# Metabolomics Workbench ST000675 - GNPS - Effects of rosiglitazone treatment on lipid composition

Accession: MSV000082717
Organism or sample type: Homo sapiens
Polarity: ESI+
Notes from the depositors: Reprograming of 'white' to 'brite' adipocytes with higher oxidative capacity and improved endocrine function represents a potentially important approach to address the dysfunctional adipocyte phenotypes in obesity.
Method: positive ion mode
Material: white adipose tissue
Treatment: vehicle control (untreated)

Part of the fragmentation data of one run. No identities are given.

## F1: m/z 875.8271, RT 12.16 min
W (<15%): 603.5322
M (15-50%): 601.5165; 577.5163; 604.5361; 858.7579
S (>50%): 576.5046; 602.5203; 578.5199; 575.5009

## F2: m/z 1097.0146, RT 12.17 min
W (<15%): 601.5150; 1079.9882; 603.5345; 825.7644; 823.7447; 575.5031; 576.5067; 771.7144
M (15-50%): 799.7478; 797.7346
S (>50%): 1097.0129

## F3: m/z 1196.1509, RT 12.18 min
W (<15%): 898.8868; 810.7663; 614.6191; 264.2685
M (15-50%): 894.8566; 1196.1497
S (>50%): 896.8730; 1179.1289

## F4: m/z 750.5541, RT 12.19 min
M (15-50%): 386.2774
S (>50%): 88.1132; 451.3759

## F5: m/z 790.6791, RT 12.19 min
W (<15%): 519.4313; 493.4226; 547.4672; 491.4109; 575.4926; 545.4618; 601.5174; 573.4884; 491.3900; 549.4893; 575.5136; 517.4013; 605.5577; 263.2330; 605.5405; 495.4324; 493.1991; 493.4000; 493.4569; 601.4907; 573.4639; 245.2227; 773.6516; 773.6829; 755.6405; 467.4045
S (>50%): 790.6860

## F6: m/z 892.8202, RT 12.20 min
W (<15%): 591.5306; 605.5464; 88.1129; 592.5361; 619.5509; 604.5320; 577.5145; 618.5479; 594.5475; 603.5365; 857.7559; 857.7098; 579.5277; 578.5190; 607.5526; 597.4940; 575.4902; 875.7543; 875.6875; 595.4667; 59.0633; 590.5266; 875.8062
M (15-50%): 593.5421
S (>50%): 892.8216

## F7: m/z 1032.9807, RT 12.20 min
W (<15%): 577.5179; 731.6876; 605.5432; 703.6553; 633.5802; 591.5267; 689.6407; 745.6949; 675.6278; 661.6123; 563.4953; 787.7448
M (15-50%): 733.7002; 759.7174
S (>50%): 1032.9817

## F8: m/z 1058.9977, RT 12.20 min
W (<15%): 603.5325; 577.5193; 785.7302; 731.6870; 703.6657; 761.7328; 757.7172; 687.6277; 659.5904; 631.5588
M (15-50%): 759.7144
S (>50%): 1058.9972

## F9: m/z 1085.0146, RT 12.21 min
W (<15%): 603.5294; 577.5140; 601.5134; 1068.0143; 797.7458; 575.4990; 685.6130; 771.7448; 787.7216; 787.7720; 529.4957; 811.7333; 769.7093; 1068.0365
M (15-50%): 785.7320
S (>50%): 1085.0100

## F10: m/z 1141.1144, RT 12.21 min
W (<15%): 856.8371; 602.6187; 786.7586; 638.6343; 886.8975; 620.6198; 786.7807; 898.8892; 876.8859; 902.8895; 772.7588
M (15-50%): 884.8705; 858.8583
S (>50%): 1141.0989

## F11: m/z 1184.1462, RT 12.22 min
W (<15%): 910.8867; 1184.1443
M (15-50%): 882.8552
S (>50%): 1167.1270; 884.8671

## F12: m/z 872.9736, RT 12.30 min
W (<15%): 577.5153; 837.7267
M (15-50%): 855.7382; 601.5152
S (>50%): 575.4993; 599.4999; 573.4847

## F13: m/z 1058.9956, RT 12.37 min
W (<15%): 603.5323; 761.7311; 785.7336; 575.5001; 787.7504; 757.7078; 577.5143
M (15-50%): 759.7166
S (>50%): 1058.9973

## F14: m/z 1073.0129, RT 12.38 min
W (<15%): 603.5298; 799.7459; 577.5146; 687.6246; 689.6373; 771.7178; 745.7019; 605.5461; 631.5593; 1055.9948
M (15-50%): 773.7322
S (>50%): 1073.0123

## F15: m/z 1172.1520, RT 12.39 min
W (<15%): 872.8713; 870.8607; 1172.1459
M (15-50%): 898.8875
S (>50%): 1155.1193

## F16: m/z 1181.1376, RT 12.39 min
W (<15%): 812.7756; 916.8993; 614.6200; 634.6509; 616.6362; 924.8942
M (15-50%): 898.8902; 896.8672
S (>50%): 1181.1390

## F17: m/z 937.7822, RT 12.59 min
W (<15%): 877.6931; 608.5564; 580.5269; 579.5113; 852.7169; 607.5543; 934.7930; 893.7023; 852.6875; 551.5096; 59.0654; 523.4670
M (15-50%): 664.6315; 877.6680; 663.6191; 636.6052; 635.5945; 552.5141
S (>50%): 855.7316; 879.7327

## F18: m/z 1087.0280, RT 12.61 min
W (<15%): 603.5303; 813.7628; 759.7158; 789.7635; 631.5593; 577.5126
M (15-50%): 787.7476
S (>50%): 1087.0277

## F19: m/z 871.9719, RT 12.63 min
W (<15%): 571.4681; 836.7123; 550.4887
M (15-50%): 576.5019; 598.4885; 599.5002; 575.5014; 597.4852; 572.4726
S (>50%): 574.4883; 854.7248; 600.5032; 573.4817

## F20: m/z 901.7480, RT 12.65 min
W (<15%): 600.5049
M (15-50%): 603.5322; 884.7737
S (>50%): 602.5205; 601.5169; 604.5357

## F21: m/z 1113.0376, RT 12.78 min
W (<15%): 815.7802; 601.5156; 603.5284; 575.4996; 1096.0114; 839.7745; 841.7974; 629.5469
M (15-50%): 813.7635
S (>50%): 1113.0376

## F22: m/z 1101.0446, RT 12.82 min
W (<15%): 603.5322; 827.7781; 577.5166; 799.7452; 773.7338; 631.5621
M (15-50%): 801.7635
S (>50%): 1101.0443

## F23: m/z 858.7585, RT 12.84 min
W (<15%): 601.5210; 599.4996; 841.7263; 587.4996; 573.4816; 559.4645; 563.4994; 575.5059; 585.4800; 602.5300; 578.5098; 840.7652; 823.7189; 855.9913; 823.5828; 589.5084; 571.4692
M (15-50%): 561.4880
S (>50%): 858.7501

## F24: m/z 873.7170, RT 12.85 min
W (<15%): 601.5156; 578.5178; 577.5145
M (15-50%): 856.7413; 574.4875; 602.5186; 599.5005; 573.4846
S (>50%): 576.5045; 600.5043; 575.4995

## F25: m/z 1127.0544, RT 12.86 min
W (<15%): 603.5341; 829.7962; 575.4988; 601.5147; 853.7945; 1110.0486; 577.5217; 855.8180; 825.7614; 1110.0160; 799.7408
M (15-50%): 827.7805
S (>50%): 1127.0540

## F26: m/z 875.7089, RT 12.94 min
W (<15%): 603.5310; 875.6993
M (15-50%): 601.5161; 577.5153; 604.5352; 858.7583
S (>50%): 576.5043; 602.5198; 578.5200; 575.5005

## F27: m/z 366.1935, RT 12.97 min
W (<15%): 331.9571; 296.9121; 286.8914
M (15-50%): 88.1140; 201.0457
S (>50%): 279.0927

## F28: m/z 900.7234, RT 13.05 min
W (<15%): 599.4991
M (15-50%): 883.7679
S (>50%): 601.5151; 603.5305

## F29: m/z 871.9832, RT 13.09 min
W (<15%): 836.7133; 571.4702; 550.4877; 261.2215; 602.5189
M (15-50%): 573.4841; 576.5035; 598.4885; 575.5004; 599.5023; 572.4718; 597.4835
S (>50%): 574.4876; 854.7264; 600.5032

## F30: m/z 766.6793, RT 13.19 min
W (<15%): 495.4379; 523.4705
M (15-50%): 493.4214; 467.4060; 521.4544; 577.5167; 549.4852
S (>50%): 766.6828

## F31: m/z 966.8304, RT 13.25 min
W (<15%): 908.7699; 906.7627; 88.1138; 922.7560
M (15-50%): 884.7593
S (>50%): 966.8384; 881.7487

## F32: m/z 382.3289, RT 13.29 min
W (<15%): 171.0716; 102.0956; 340.1877; 116.1432
M (15-50%): 102.1275
S (>50%): 88.1133

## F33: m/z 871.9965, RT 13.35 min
W (<15%): 571.4700; 836.7160; 550.4881; 602.5199; 261.2194
M (15-50%): 573.4845; 576.5041; 598.4882; 575.5010; 599.5010; 572.4724; 597.4854
S (>50%): 574.4884; 854.7266; 600.5036

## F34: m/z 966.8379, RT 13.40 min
W (<15%): 908.7721; 88.1129; 922.7499; 906.7594
M (15-50%): 884.7682
S (>50%): 881.7493; 966.8422

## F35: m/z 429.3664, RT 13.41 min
W (<15%): 116.1476; 102.1277; 149.0942; 103.1321; 165.0989; 401.3468; 412.1876; 387.2267; 102.1318; 59.0622; 89.1140; 295.1923
M (15-50%): 88.1139; 165.0875
S (>50%): 429.3716

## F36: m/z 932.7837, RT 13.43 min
W (<15%): 604.5364; 659.5980; 635.5900; 102.1294; 601.5120; 575.5043; 74.0992; 577.5237
M (15-50%): 603.5332; 631.5648; 605.5456; 632.5670
S (>50%): 633.5756

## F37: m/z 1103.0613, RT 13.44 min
W (<15%): 801.7612; 605.5477; 549.4786; 773.7308; 831.8196; 633.5771; 1099.5161; 575.5035
M (15-50%): 829.7956; 803.7857; 577.5191
S (>50%): 1103.0623

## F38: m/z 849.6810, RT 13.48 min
W (<15%): 551.5017; 849.6932; 603.5319; 832.7431
M (15-50%): 549.4860; 578.5191; 577.5162; 552.5042; 604.5347
S (>50%): 576.5040; 550.4893; 575.5005

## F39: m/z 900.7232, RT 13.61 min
W (<15%): 599.5000
M (15-50%): 883.7690
S (>50%): 601.5162; 603.5316

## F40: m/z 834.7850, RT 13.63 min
W (<15%): 603.5289; 817.7216
M (15-50%): 549.4835; 589.5175; 577.5151; 547.4691
S (>50%): 561.4845; 575.5006; 535.4694; 563.5000; 537.4852
